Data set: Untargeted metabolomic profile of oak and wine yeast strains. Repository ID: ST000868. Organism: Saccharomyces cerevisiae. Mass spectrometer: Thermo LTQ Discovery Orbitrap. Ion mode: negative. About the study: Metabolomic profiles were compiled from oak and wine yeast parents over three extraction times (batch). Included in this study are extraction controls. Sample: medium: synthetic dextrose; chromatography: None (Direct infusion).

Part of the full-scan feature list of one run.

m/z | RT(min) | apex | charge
72.885 | 0.30 | 5.0e4 | -
254.968 | 0.30 | 3.7e4 | -
655.631 | 0.30 | 3.6e5 | 2
163.956 | 0.30 | 8.6e4 | -
217.012 | 0.30 | 8.2e4 | -
656.343 | 0.30 | 7.6e4 | -
656.381 | 0.30 | 7.1e4 | -
163.950 | 0.30 | 6.8e4 | -
163.907 | 0.30 | 6.5e4 | -
72.883 | 0.30 | 5.7e4 | -
72.887 | 0.30 | 5.5e4 | -
190.882 | 0.30 | 5.4e4 | -
72.878 | 0.30 | 4.8e4 | -
314.988 | 0.30 | 4.8e4 | -
656.577 | 0.30 | 4.1e4 | -
419.509 | 0.30 | 2.9e4 | -
72.903 | 0.30 | 2.4e4 | -
655.974 | 0.31 | 2.6e5 | -
655.608 | 0.31 | 2.4e5 | 3
232.929 | 0.31 | 5.7e4 | -
655.814 | 0.32 | 3.6e5 | -
72.872 | 0.32 | 8.6e4 | -
163.982 | 0.32 | 7.1e4 | -
699.696 | 0.32 | 4.5e4 | -
655.428 | 0.33 | 3.9e5 | -
154.916 | 0.33 | 6.1e4 | -
206.947 | 0.33 | 3.0e4 | -
655.216 | 0.34 | 4.1e5 | -
655.052 | 0.34 | 1.3e5 | -
163.851 | 0.34 | 7.1e4 | -
72.801 | 0.34 | 5.2e4 | -
72.799 | 0.34 | 5.0e4 | -
72.797 | 0.34 | 3.7e4 | -
236.056 | 0.34 | 2.8e4 | -
236.861 | 0.35 | 2.8e5 | -
656.104 | 0.35 | 1.7e5 | -
163.964 | 0.35 | 1.2e5 | -
72.868 | 0.35 | 1.0e5 | -
272.828 | 0.35 | 8.2e4 | -
158.970 | 0.35 | 6.4e4 | -
83.014 | 0.35 | 3.7e4 | -
157.064 | 0.35 | 1.7e5 | -
115.017 | 0.35 | 1.5e5 | -
196.963 | 0.35 | 7.4e4 | -
160.949 | 0.35 | 6.5e4 | -
73.030 | 0.35 | 4.2e4 | -
261.002 | 0.35 | 3.9e4 | -
59.050 | 0.36 | 2.0e5 | -
326.577 | 0.36 | 1.8e5 | -
159.007 | 0.36 | 1.3e5 | -
163.988 | 0.36 | 5.5e4 | -
272.837 | 0.36 | 4.5e4 | -
115.077 | 0.36 | 2.9e4 | -
655.352 | 0.37 | 1.7e5 | -
220.887 | 0.37 | 1.1e5 | -
336.817 | 0.37 | 8.3e4 | -
72.824 | 0.37 | 7.0e4 | -
654.858 | 0.37 | 5.5e4 | -
485.907 | 0.37 | 5.4e4 | -
182.931 | 0.37 | 4.0e4 | -
72.806 | 0.37 | 3.6e4 | -
157.123 | 0.37 | 3.6e4 | -
163.888 | 0.38 | 9.2e4 | -
163.875 | 0.38 | 8.0e4 | -
72.836 | 0.38 | 7.1e4 | -
238.859 | 0.38 | 6.7e4 | -
655.077 | 0.39 | 1.1e5 | -
116.960 | 0.39 | 7.4e4 | -
72.821 | 0.39 | 5.7e4 | -
163.825 | 0.39 | 5.5e4 | -
72.814 | 0.39 | 5.4e4 | -
163.759 | 0.39 | 4.3e4 | -
163.754 | 0.39 | 3.3e4 | -
72.790 | 0.39 | 3.0e4 | -
163.808 | 0.39 | 9.0e4 | -
72.812 | 0.39 | 6.7e4 | -
163.797 | 0.39 | 5.4e4 | -
72.803 | 0.39 | 4.7e4 | -
72.829 | 0.39 | 4.6e4 | -
163.821 | 0.39 | 4.6e4 | -
655.250 | 0.40 | 1.6e5 | -
163.902 | 0.40 | 1.1e5 | -
72.844 | 0.40 | 4.7e4 | -
699.709 | 0.40 | 4.0e4 | -
180.988 | 0.40 | 3.9e4 | -
93.035 | 0.40 | 3.4e4 | -
655.440 | 0.41 | 4.3e5 | -
655.307 | 0.41 | 3.8e5 | -
72.834 | 0.41 | 7.5e4 | -
198.905 | 0.42 | 1.2e5 | -
163.838 | 0.42 | 9.3e4 | -
163.869 | 0.42 | 7.2e4 | -
656.163 | 0.42 | 6.8e4 | -
72.844 | 0.42 | 6.0e4 | -
163.812 | 0.43 | 6.2e4 | -
655.855 | 0.43 | 3.8e5 | -
655.798 | 0.43 | 2.9e5 | -
163.977 | 0.43 | 9.3e4 | -
163.931 | 0.43 | 9.2e4 | -
163.970 | 0.43 | 5.9e4 | -
164.003 | 0.43 | 4.8e4 | -
164.007 | 0.43 | 4.4e4 | -
72.853 | 0.43 | 4.1e4 | -
196.572 | 0.43 | 2.3e4 | -
163.941 | 0.44 | 6.9e4 | -
72.863 | 0.44 | 5.9e4 | -
72.855 | 0.44 | 4.9e4 | -
655.682 | 0.45 | 4.2e5 | -
655.546 | 0.45 | 3.7e5 | 2
163.916 | 0.45 | 8.8e4 | -
72.868 | 0.45 | 4.4e4 | -
72.813 | 0.46 | 6.8e4 | -
163.819 | 0.46 | 6.2e4 | -
72.797 | 0.46 | 5.9e4 | -
654.822 | 0.46 | 5.5e4 | -
655.242 | 0.47 | 1.8e5 | 3
163.865 | 0.47 | 9.5e4 | -
163.884 | 0.47 | 7.9e4 | -
72.839 | 0.47 | 6.6e4 | -
785.900 | 0.47 | 5.3e4 | -
655.655 | 0.47 | 3.0e5 | -
163.877 | 0.47 | 1.0e5 | -
163.860 | 0.47 | 9.6e4 | -
72.831 | 0.47 | 8.6e4 | -
72.828 | 0.47 | 7.0e4 | -
72.826 | 0.47 | 5.0e4 | -
679.486 | 0.47 | 3.8e4 | -
655.476 | 0.48 | 4.7e5 | -
655.350 | 0.48 | 3.9e5 | -
655.372 | 0.48 | 2.7e5 | -
655.157 | 0.48 | 1.3e5 | -
163.847 | 0.48 | 8.6e4 | -
72.824 | 0.48 | 8.3e4 | -
72.816 | 0.48 | 5.2e4 | -
196.426 | 0.48 | 2.8e4 | -
655.393 | 0.49 | 2.9e5 | -
326.568 | 0.49 | 2.0e5 | -
163.856 | 0.49 | 9.4e4 | -
72.820 | 0.49 | 8.8e4 | -
163.828 | 0.49 | 8.7e4 | -
163.852 | 0.49 | 7.6e4 | -
654.996 | 0.49 | 6.3e4 | -
163.788 | 0.49 | 4.4e4 | -
216.124 | 0.49 | 3.2e4 | -
655.332 | 0.50 | 3.9e5 | -
163.843 | 0.50 | 9.4e4 | -
72.818 | 0.50 | 7.7e4 | -
72.837 | 0.50 | 7.3e4 | -
72.816 | 0.50 | 5.3e4 | -
72.807 | 0.50 | 4.7e4 | -
655.080 | 0.51 | 4.9e5 | 3
654.809 | 0.51 | 7.4e4 | -
72.783 | 0.51 | 5.3e4 | -
72.792 | 0.51 | 4.5e4 | -
72.787 | 0.51 | 3.3e4 | -
326.587 | 0.51 | 1.4e5 | -
326.620 | 0.51 | 3.6e4 | -
655.966 | 0.52 | 3.1e5 | -
326.584 | 0.52 | 2.2e5 | -
163.965 | 0.52 | 7.4e4 | -
163.936 | 0.52 | 7.0e4 | -
163.996 | 0.52 | 6.8e4 | -
72.879 | 0.52 | 4.5e4 | -
72.875 | 0.52 | 4.3e4 | -
72.895 | 0.52 | 3.9e4 | -
72.880 | 0.52 | 3.8e4 | -
655.741 | 0.53 | 3.6e5 | 3
656.112 | 0.53 | 3.3e5 | -
656.022 | 0.53 | 2.1e5 | -
656.052 | 0.53 | 1.9e5 | -
164.017 | 0.53 | 7.5e4 | -
72.872 | 0.53 | 6.3e4 | -
72.898 | 0.53 | 6.2e4 | -
164.012 | 0.53 | 5.7e4 | -
293.180 | 0.53 | 5.1e4 | -
72.886 | 0.53 | 3.5e4 | -
163.945 | 0.54 | 1.0e5 | -
163.959 | 0.54 | 8.9e4 | -
163.950 | 0.54 | 8.6e4 | -
72.870 | 0.54 | 7.4e4 | -
656.350 | 0.54 | 6.5e4 | -
163.975 | 0.54 | 5.3e4 | -
72.869 | 0.54 | 5.0e4 | -
164.072 | 0.54 | 3.5e4 | -
656.205 | 0.55 | 2.3e5 | -
164.007 | 0.55 | 8.2e4 | -
163.953 | 0.55 | 7.0e4 | -
163.992 | 0.55 | 6.2e4 | -
163.988 | 0.55 | 5.8e4 | -
96.970 | 0.55 | 4.7e4 | -
72.891 | 0.55 | 4.2e4 | -
93.035 | 0.55 | 3.5e4 | -
655.435 | 0.55 | 4.2e5 | -
655.525 | 0.55 | 4.0e5 | -
655.463 | 0.55 | 2.0e5 | -
679.524 | 0.55 | 6.8e4 | -
182.932 | 0.55 | 3.0e4 | -
326.570 | 0.56 | 2.0e5 | -
163.920 | 0.56 | 1.3e5 | -
72.853 | 0.56 | 7.5e4 | -
195.701 | 0.57 | 6.3e4 | -
655.010 | 0.57 | 6.3e4 | -
72.821 | 0.57 | 6.1e4 | -
72.848 | 0.57 | 5.9e4 | -
655.709 | 0.58 | 4.1e5 | -
163.925 | 0.58 | 1.0e5 | -
655.133 | 0.58 | 7.3e4 | -
163.907 | 0.58 | 6.7e4 | -
72.877 | 0.58 | 5.1e4 | -
655.578 | 0.59 | 4.4e5 | -
655.867 | 0.59 | 3.3e5 | -
655.379 | 0.59 | 1.5e5 | -
655.794 | 0.59 | 3.7e5 | -
326.595 | 0.59 | 2.2e5 | -
656.219 | 0.59 | 8.9e4 | -
72.873 | 0.59 | 6.3e4 | -
163.976 | 0.59 | 6.1e4 | -
72.852 | 0.59 | 5.1e4 | -
656.491 | 0.59 | 4.6e4 | -
115.077 | 0.60 | 3.5e4 | -
94.981 | 0.60 | 2.4e4 | -
326.603 | 0.61 | 1.1e5 | -
72.864 | 0.61 | 6.7e4 | -
195.706 | 0.61 | 5.6e4 | -
655.163 | 0.62 | 2.1e5 | -
655.333 | 0.62 | 2.0e5 | -
163.832 | 0.62 | 7.6e4 | -
163.894 | 0.63 | 9.3e4 | -
72.881 | 0.63 | 4.0e4 | -
655.923 | 0.64 | 2.3e5 | -
655.891 | 0.64 | 2.2e5 | -
656.047 | 0.64 | 1.9e5 | -
656.200 | 0.64 | 1.2e5 | -
656.137 | 0.64 | 8.7e4 | -
163.948 | 0.64 | 6.3e4 | -
163.969 | 0.64 | 5.4e4 | -
308.198 | 0.64 | 3.5e4 | -
655.453 | 0.64 | 4.9e5 | -
655.590 | 0.64 | 4.8e5 | -
679.515 | 0.64 | 5.1e4 | -
163.962 | 0.64 | 4.7e4 | -
73.030 | 0.64 | 3.4e4 | -
655.563 | 0.65 | 4.3e5 | -
163.917 | 0.65 | 8.5e4 | -
163.913 | 0.65 | 6.9e4 | -
179.056 | 0.65 | 4.2e4 | -
171.139 | 0.65 | 3.2e4 | -
655.110 | 0.67 | 1.1e5 | -
163.981 | 0.68 | 8.4e4 | -
163.953 | 0.68 | 8.1e4 | -
72.875 | 0.68 | 6.9e4 | -
163.926 | 0.68 | 6.3e4 | -
656.269 | 0.68 | 5.3e4 | -
485.920 | 0.68 | 4.3e4 | -
59.014 | 0.68 | 2.7e4 | -
655.395 | 0.69 | 2.5e5 | 3
655.803 | 0.69 | 1.3e5 | -
81.642 | 0.69 | 2.6e4 | -
654.870 | 0.70 | 2.3e5 | 3
654.921 | 0.70 | 1.4e5 | -
163.781 | 0.70 | 9.3e4 | -
163.775 | 0.70 | 5.2e4 | -
655.127 | 0.71 | 2.6e5 | -
72.800 | 0.71 | 9.2e4 | -
72.798 | 0.71 | 5.9e4 | -
699.728 | 0.71 | 4.5e4 | -
163.900 | 0.72 | 1.2e5 | -
163.766 | 0.73 | 6.8e4 | -
